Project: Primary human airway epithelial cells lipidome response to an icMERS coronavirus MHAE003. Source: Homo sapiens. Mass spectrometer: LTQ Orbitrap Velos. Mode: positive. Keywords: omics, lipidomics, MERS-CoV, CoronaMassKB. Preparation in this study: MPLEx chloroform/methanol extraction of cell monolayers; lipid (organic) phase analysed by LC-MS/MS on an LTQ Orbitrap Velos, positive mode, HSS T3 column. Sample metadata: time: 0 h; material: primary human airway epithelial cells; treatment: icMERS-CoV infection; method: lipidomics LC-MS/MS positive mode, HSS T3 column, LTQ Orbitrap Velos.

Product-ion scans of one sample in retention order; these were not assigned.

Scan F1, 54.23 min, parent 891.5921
607.4783 (29)
631.8094 (171)
758.9265 (168)
759.8036 (326)
760.7789 (999)
761.8300 (23)
859.9492 (37)
873.7841 (31)

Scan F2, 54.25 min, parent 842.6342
184.1440 (85)
587.8190 (22)
655.7919 (103)
656.7979 (170)
657.8243 (999)
658.9719 (29)
784.8723 (110)
824.9436 (102)

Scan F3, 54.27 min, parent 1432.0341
575.7371 (999)
576.7122 (968)
577.4691 (41)
716.7357 (779)
717.7273 (643)
718.6293 (23)

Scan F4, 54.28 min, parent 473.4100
107.0435 (44)
117.0526 (56)
135.0742 (999)
136.1379 (290)
137.0722 (267)
183.1544 (47)
201.2353 (93)
203.2244 (49)
247.3062 (485)
248.2776 (614)
249.2505 (468)
315.3853 (88)
342.6678 (230)
358.8914 (97)
359.6656 (881)
417.4205 (623)
454.7288 (95)
455.8225 (208)

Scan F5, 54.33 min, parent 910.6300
307.2636 (209)
308.3059 (97)
575.8625 (100)
601.5499 (123)
603.8218 (95)
605.9199 (432)
651.8253 (134)
716.8682 (999)
724.9171 (388)
794.0825 (172)
820.1185 (112)
830.1586 (166)
852.9670 (261)
876.0442 (78)
878.9357 (313)
892.0212 (162)
892.9976 (205)
893.9003 (117)

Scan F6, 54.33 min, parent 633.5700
133.0753 (92)
135.1422 (89)
150.1934 (69)
151.1734 (106)
161.1738 (77)
207.2177 (67)
250.3047 (109)
264.3095 (157)
267.3248 (428)
268.3262 (247)
292.3479 (754)
302.2818 (67)
349.4139 (999)
541.7390 (92)
558.8561 (148)
559.7390 (638)
577.8419 (225)
615.9611 (246)

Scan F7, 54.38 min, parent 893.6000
303.2681 (25)
365.2962 (24)
584.7345 (56)
627.8786 (40)
631.8926 (39)
632.9987 (42)
633.8533 (179)
758.9730 (25)
759.9630 (36)
761.3436 (54)
761.9763 (71)
762.8455 (232)
821.9209 (29)
852.8588 (33)
858.9464 (37)
861.8689 (999)
862.9523 (50)
875.8978 (125)

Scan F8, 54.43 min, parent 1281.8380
341.6725 (150)
365.7914 (152)
532.6317 (185)
557.6637 (171)
680.1136 (175)
696.8510 (220)
732.9039 (208)
741.8666 (377)
758.8555 (999)
760.6241 (203)
919.5723 (251)
969.7738 (146)
991.3608 (772)
1111.2765 (255)
1157.2010 (337)
1215.4724 (240)
1250.0702 (189)
1271.0591 (156)

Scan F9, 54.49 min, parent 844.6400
184.1423 (451)
562.5177 (57)
564.5947 (90)
604.7202 (93)
631.8655 (89)
632.9631 (112)
656.7853 (73)
658.0208 (95)
658.9387 (234)
659.8506 (999)
662.1489 (79)
746.8784 (65)
758.9161 (187)
759.8890 (610)
784.7833 (76)
785.7971 (109)
786.9989 (397)
826.9829 (416)

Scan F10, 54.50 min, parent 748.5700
184.1084 (999)
185.1105 (254)
186.1253 (68)
359.4056 (30)
390.4115 (130)
623.7399 (21)
624.6973 (55)
730.8019 (42)

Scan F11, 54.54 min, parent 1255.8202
236.8539 (267)
252.0183 (434)
296.7480 (476)
342.3933 (251)
345.3500 (254)
676.0085 (285)
716.8924 (747)
718.3756 (294)
784.9076 (278)
870.6301 (313)
1080.7512 (290)
1105.2349 (465)
1114.0294 (566)
1146.2411 (286)
1167.2660 (368)
1179.7479 (307)
1205.5602 (248)
1238.2271 (999)

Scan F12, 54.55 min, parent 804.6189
184.0895 (999)
184.9023 (28)
246.1867 (29)
247.2280 (27)
397.4801 (55)
504.6976 (28)
605.7521 (212)
618.8221 (54)
619.7272 (514)
621.7430 (82)
663.6770 (118)
664.4307 (27)
745.6576 (678)
746.8342 (104)
786.7322 (150)
787.7791 (49)

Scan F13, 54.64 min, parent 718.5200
184.1179 (999)
185.0935 (204)
186.0784 (37)
575.7014 (115)
576.7212 (643)
577.6736 (622)
660.6061 (22)

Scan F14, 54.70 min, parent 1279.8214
537.9836 (137)
628.6836 (97)
681.8132 (171)
714.8134 (99)
734.4482 (109)
784.8762 (375)
886.6738 (118)
987.1525 (143)
988.1143 (999)
989.0698 (770)
1086.6713 (92)
1089.6542 (183)
1097.1860 (200)
1108.5632 (97)
1164.7028 (130)
1220.9884 (379)
1237.0376 (160)
1247.9088 (186)

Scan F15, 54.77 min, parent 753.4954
389.4672 (98)
412.7367 (330)
513.4831 (65)
533.5599 (98)
561.7854 (291)
610.9057 (137)
611.8752 (281)
612.8311 (390)
639.5937 (999)
640.8607 (155)
693.2440 (136)
693.9763 (477)
694.8223 (268)
696.4460 (323)
697.6923 (173)
734.8789 (276)
735.9221 (583)
736.9316 (175)

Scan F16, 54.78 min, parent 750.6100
97.1012 (28)
131.0703 (53)
184.0730 (999)
185.0767 (406)
186.0774 (387)
187.0811 (98)
237.2203 (62)
385.2952 (28)
471.3116 (29)
609.5447 (85)

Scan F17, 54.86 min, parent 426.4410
124.0934 (41)
142.1606 (27)
171.2086 (43)
259.3212 (211)
260.0798 (52)
303.3501 (31)
320.3834 (43)
324.6751 (68)
363.4431 (30)
365.4207 (53)
380.7674 (42)
382.3405 (36)
393.7729 (45)
394.7113 (52)
396.3816 (133)
397.4195 (37)
399.9499 (35)
409.5037 (999)

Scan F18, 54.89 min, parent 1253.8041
309.3291 (516)
354.3719 (368)
365.2432 (633)
592.0201 (431)
599.4320 (278)
638.7925 (583)
649.6846 (362)
758.8773 (291)
797.2284 (417)
963.1088 (999)
1110.3636 (264)
1131.8782 (558)
1136.1469 (361)
1212.1406 (784)
1222.1758 (344)
1236.1432 (391)
1237.2635 (333)
1244.8759 (314)

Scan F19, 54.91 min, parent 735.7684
184.0731 (999)
185.0767 (105)
186.0770 (53)
368.3892 (142)
369.3912 (160)

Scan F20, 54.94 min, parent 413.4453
357.7903 (40)
369.2255 (999)
370.2732 (128)
394.7762 (99)
395.7133 (289)

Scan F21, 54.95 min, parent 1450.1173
692.7501 (999)
706.8059 (107)
716.8364 (49)
717.8922 (95)
718.8490 (45)
731.8168 (22)
732.7935 (61)
733.8807 (71)
734.8768 (29)
746.8860 (44)
758.7853 (689)
759.7480 (34)
772.8088 (124)
875.9017 (27)
941.9014 (113)
1391.4573 (37)

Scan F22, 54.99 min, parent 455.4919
203.2475 (309)
218.2741 (999)
219.0511 (235)
257.1789 (119)
348.9692 (100)
384.9294 (121)
398.7146 (101)
400.3042 (203)
407.6677 (107)
414.4019 (144)
419.8349 (407)
421.5060 (92)
424.6859 (226)
425.6954 (968)
427.4310 (97)
429.0971 (109)

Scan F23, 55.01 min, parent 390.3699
98.0848 (8)
106.9162 (13)
123.1178 (12)
138.0204 (9)
164.9863 (10)
280.2763 (9)
288.2706 (11)
292.2997 (165)
306.1806 (23)
307.3573 (11)
367.1751 (10)
368.4003 (8)
371.4420 (9)
390.3701 (999)

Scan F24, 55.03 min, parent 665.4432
184.1820 (72)
371.3985 (47)
552.5159 (97)
553.5699 (177)
580.6871 (64)
605.8113 (91)
607.2742 (165)
608.5927 (714)
609.5878 (999)
619.6945 (51)
620.8881 (62)
621.9061 (53)
628.9211 (48)
629.8446 (105)
630.8491 (57)
646.9237 (194)
647.8498 (470)
648.6619 (202)

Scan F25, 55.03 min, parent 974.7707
281.2468 (46)
282.2525 (23)
309.2790 (47)
310.2810 (35)
368.3883 (61)
383.1400 (48)
439.2030 (392)
495.2651 (999)
551.3279 (474)
607.3898 (72)

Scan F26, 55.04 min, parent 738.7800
120.9662 (239)
121.1010 (22)
145.9984 (30)
146.9817 (378)
164.0083 (733)
184.0734 (238)
185.0768 (58)
279.2689 (77)
533.4925 (143)
555.4739 (97)
575.5029 (349)
597.4852 (761)
615.4918 (27)
679.4673 (999)
695.4615 (344)

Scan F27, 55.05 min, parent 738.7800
164.0166 (21)
184.1634 (20)
555.7378 (29)
597.6717 (288)
615.7551 (24)
679.6593 (999)
680.6267 (44)
695.6423 (476)
720.8302 (40)

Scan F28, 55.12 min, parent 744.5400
184.1642 (216)
185.2015 (40)
601.7522 (81)
602.8063 (143)
603.7496 (999)

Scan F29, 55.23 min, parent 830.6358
184.1212 (575)
246.2230 (51)
562.8175 (44)
564.6754 (59)
575.7906 (77)
625.9182 (52)
631.8656 (105)
643.8960 (143)
644.8339 (250)
645.8121 (999)
647.7480 (93)
743.7693 (104)
753.7418 (62)
770.8738 (56)
771.7856 (926)
772.8948 (295)
785.9039 (58)
812.8009 (365)

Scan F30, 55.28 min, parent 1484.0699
95.0854 (75)
122.1467 (69)
184.0733 (761)
194.1135 (67)
204.2278 (71)
222.8818 (65)
480.1947 (72)
498.7098 (76)
549.8637 (69)
601.5182 (999)
722.4467 (84)
736.7402 (69)
1083.7860 (69)
1262.4830 (107)
1263.0784 (131)
1268.3749 (181)
1297.0387 (195)
1397.5690 (90)

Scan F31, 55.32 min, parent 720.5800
184.1268 (999)
185.1032 (219)
186.0290 (26)
677.6349 (115)

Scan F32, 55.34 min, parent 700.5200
335.3507 (163)
336.3557 (241)
337.3568 (125)
364.3781 (820)
365.3836 (999)
366.3753 (499)
390.3798 (89)
391.3835 (127)
392.4174 (58)
559.7855 (32)
681.7402 (215)
682.7042 (338)

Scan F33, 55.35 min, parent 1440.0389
364.3843 (98)
601.7455 (999)
602.7396 (27)
692.9395 (20)
698.7292 (353)
718.8700 (21)
719.8494 (82)
720.9006 (54)
721.8418 (31)
742.0549 (101)
742.7778 (779)
743.7059 (23)
746.8838 (22)
965.0319 (124)

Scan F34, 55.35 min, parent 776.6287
124.9999 (30)
184.0732 (999)
185.0768 (314)
186.0775 (300)
187.0810 (62)

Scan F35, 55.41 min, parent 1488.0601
605.8199 (319)
698.8008 (617)
716.7732 (998)
718.8751 (105)
719.8343 (120)
730.8971 (219)
742.9059 (115)
743.9499 (70)
746.7842 (97)
758.9644 (83)
768.9374 (81)
772.8896 (999)
784.8910 (81)
786.9489 (130)
790.8374 (76)
956.0668 (81)
968.0370 (75)
1013.0640 (165)

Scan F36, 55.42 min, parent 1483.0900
575.9646 (294)
576.8317 (590)
601.7860 (182)
602.6998 (209)
625.6249 (758)
626.8990 (208)
709.7793 (267)
716.8871 (400)
717.8668 (915)
719.9049 (250)
733.8643 (183)
740.8556 (694)
764.8475 (280)
766.8219 (827)
767.6962 (569)
784.8623 (596)
785.8290 (999)
1448.5817 (265)

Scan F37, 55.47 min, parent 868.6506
184.1822 (433)
308.3408 (132)
309.8439 (93)
420.4851 (94)
555.4379 (100)
561.6892 (180)
575.9916 (101)
603.7717 (124)
613.9120 (106)
681.9351 (118)
682.9127 (318)
683.8652 (914)
781.8079 (117)
809.0741 (116)
810.8634 (999)
836.8545 (525)
850.9307 (590)
851.9305 (167)

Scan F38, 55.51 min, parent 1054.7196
550.7359 (237)
568.7735 (999)
730.7991 (194)
892.8180 (446)
1022.9968 (21)
1037.0770 (61)

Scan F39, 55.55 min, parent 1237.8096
447.2355 (300)
732.8043 (256)
735.7332 (206)
855.4569 (257)
878.8867 (203)
884.9410 (227)
940.8943 (398)
942.0630 (283)
995.8347 (235)
997.1586 (999)
1033.6469 (190)
1137.2550 (232)
1157.7162 (208)
1161.9905 (286)
1182.4270 (198)
1186.4120 (527)
1191.9779 (250)
1220.2848 (477)

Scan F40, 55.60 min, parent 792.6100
184.0886 (72)
605.7656 (132)
606.8129 (208)
607.7569 (999)
608.5942 (25)
612.8135 (237)
614.9365 (36)
630.8831 (60)
651.7600 (171)
734.7715 (22)

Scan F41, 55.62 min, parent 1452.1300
716.8031 (76)
717.8732 (120)
718.8320 (999)
719.7691 (58)
732.8279 (125)
733.9274 (49)
734.8042 (682)
735.7970 (127)
748.8468 (138)
901.9023 (44)
917.8383 (98)
1393.5525 (61)

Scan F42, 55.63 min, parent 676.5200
336.3681 (23)
364.4279 (655)
365.4404 (999)
366.4157 (624)
367.0237 (53)
390.4659 (38)
391.4677 (52)
392.4537 (50)
535.8431 (24)
657.7586 (68)
658.7515 (408)

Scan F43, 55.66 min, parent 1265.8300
513.6249 (944)
523.9438 (384)
598.7217 (328)
646.4611 (296)
663.9017 (349)
670.9795 (346)
733.4257 (999)
738.4841 (813)
923.6562 (585)
943.9132 (482)
958.0312 (322)
975.0665 (549)
1007.0862 (987)
1117.8999 (506)
1198.2375 (837)
1207.5028 (246)
1248.5151 (844)
1259.8621 (615)

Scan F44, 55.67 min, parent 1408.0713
322.7364 (48)
690.9044 (334)
691.5572 (62)
692.9207 (245)
699.0264 (56)
717.0532 (143)
730.9753 (116)
733.0453 (249)
734.8798 (999)
736.1732 (90)
814.6215 (65)
899.9236 (67)
989.4008 (43)
1117.0259 (60)
1231.3303 (50)
1278.3407 (47)
1278.9812 (120)
1351.3558 (149)

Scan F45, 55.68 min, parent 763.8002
124.9997 (26)
184.0732 (999)
185.0767 (132)
186.0779 (26)
382.4038 (307)

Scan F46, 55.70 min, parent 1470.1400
734.8096 (917)
735.7784 (999)
736.7650 (204)
748.8159 (142)
749.8046 (163)
750.8809 (37)
917.8077 (43)
918.8854 (73)
1410.5610 (44)
1411.3988 (27)

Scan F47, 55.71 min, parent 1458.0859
601.8487 (543)
653.7854 (94)
681.6323 (100)
716.7943 (879)
719.8843 (278)
720.9100 (395)
721.9585 (412)
734.8923 (999)
735.6827 (260)
737.8948 (210)
740.8364 (295)
742.8850 (825)
751.9652 (139)
784.9031 (208)
918.0490 (129)
1380.3396 (96)
1401.4562 (89)
1440.5096 (129)

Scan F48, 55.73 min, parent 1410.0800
491.7681 (157)
519.8049 (321)
676.4608 (173)
692.7620 (944)
693.7344 (475)
717.9388 (183)
718.8912 (884)
734.7026 (556)
735.7980 (994)
736.9016 (311)
777.9926 (352)
799.0337 (140)
858.8184 (590)
859.8148 (999)
902.0098 (134)
935.8793 (160)
1155.3990 (168)
1293.9734 (157)

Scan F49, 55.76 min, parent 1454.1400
718.8060 (870)
719.8055 (999)
720.8111 (248)
732.8192 (112)
733.8564 (134)
734.8333 (590)
735.8118 (649)
736.8026 (140)
748.8219 (120)
749.8356 (128)
750.8052 (31)
902.0092 (20)
902.9661 (35)
917.9419 (58)
918.9156 (98)
919.9056 (32)
1394.3824 (72)
1395.4592 (42)

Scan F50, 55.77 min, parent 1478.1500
718.7818 (220)
719.8611 (52)
734.8041 (750)
735.8250 (269)
736.8108 (55)
742.8394 (217)
743.8604 (290)
744.8331 (999)
745.9569 (32)
748.8291 (149)
749.9036 (40)
756.9672 (35)
758.8347 (119)
759.8221 (45)
760.9011 (111)
917.9087 (109)
928.0331 (45)
1419.5247 (59)

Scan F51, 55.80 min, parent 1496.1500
734.8495 (872)
735.8323 (877)
736.8235 (198)
748.8202 (132)
749.8284 (133)
760.2510 (39)
760.8694 (829)
761.8328 (999)
762.7992 (220)
774.8430 (113)
775.8561 (155)
776.8620 (30)
917.8784 (51)
918.9541 (52)
943.8900 (51)
944.9469 (63)
1436.4772 (89)
1437.4695 (38)

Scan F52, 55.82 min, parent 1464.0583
364.4295 (264)
605.8122 (523)
674.7216 (873)
704.7429 (200)
718.8189 (999)
719.8209 (587)
730.8636 (327)
732.7333 (215)
733.9082 (246)
734.7955 (393)
744.8209 (818)
745.8999 (592)
746.9271 (395)
760.0287 (235)
760.8895 (476)
913.9238 (164)
928.8481 (162)
1013.1434 (291)

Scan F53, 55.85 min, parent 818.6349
184.1289 (90)
631.8456 (168)
632.7909 (213)
633.8258 (999)
634.5226 (36)
759.8551 (24)
760.7916 (201)
800.8455 (50)

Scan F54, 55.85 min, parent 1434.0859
281.6932 (37)
476.5031 (41)
716.8368 (358)
717.6338 (64)
718.9314 (316)
730.8602 (108)
734.9264 (82)
735.8619 (71)
756.8204 (68)
760.7971 (999)
761.7108 (43)
820.0399 (51)
840.8757 (46)
899.9080 (83)
1152.7280 (42)
1287.5092 (40)
1396.5009 (47)
1410.3784 (37)

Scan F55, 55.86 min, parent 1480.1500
718.7839 (926)
719.7781 (999)
720.7971 (202)
732.7593 (87)
733.8046 (132)
734.7926 (219)
735.8007 (160)
744.8320 (244)
745.8146 (245)
746.7928 (95)
760.8120 (589)
761.8209 (691)
762.8477 (161)
774.8319 (106)
775.8694 (170)
943.9874 (77)
944.9612 (124)
1420.4595 (97)

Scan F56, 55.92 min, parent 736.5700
124.9998 (23)
184.0732 (999)
185.0768 (250)
186.0774 (114)

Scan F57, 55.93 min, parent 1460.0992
308.2613 (154)
602.6964 (53)
716.7791 (74)
717.7174 (43)
719.0353 (346)
719.9269 (111)
731.8355 (44)
733.8060 (70)
742.7920 (252)
743.7427 (173)
744.9174 (91)
745.9265 (97)
757.9939 (131)
760.8995 (469)
761.8734 (399)
762.9609 (61)
884.9573 (999)
927.1705 (73)

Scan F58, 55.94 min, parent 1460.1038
693.3320 (22)
716.8239 (57)
717.8282 (41)
718.7807 (316)
735.8783 (26)
736.8593 (29)
742.7036 (135)
743.8807 (36)
744.9883 (35)
756.9174 (49)
760.8512 (999)
768.8439 (30)
786.0934 (30)
902.0533 (37)
1213.5627 (50)
1321.1471 (26)
1407.2684 (23)
1422.9332 (22)

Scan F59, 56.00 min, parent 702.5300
311.3420 (134)
312.3788 (171)
390.4250 (554)
391.4380 (999)
392.4246 (681)
393.4402 (24)
683.8848 (57)
684.7719 (373)

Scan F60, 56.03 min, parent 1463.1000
368.9705 (70)
594.6721 (89)
701.6990 (70)
718.9813 (146)
744.9634 (114)
745.9882 (116)
760.8780 (162)
761.9214 (212)
764.1343 (128)
833.8875 (93)
884.9451 (510)
886.1624 (999)
887.0166 (276)
943.8413 (145)
1264.5701 (178)
1282.5743 (99)
1416.3844 (60)
1432.3900 (62)
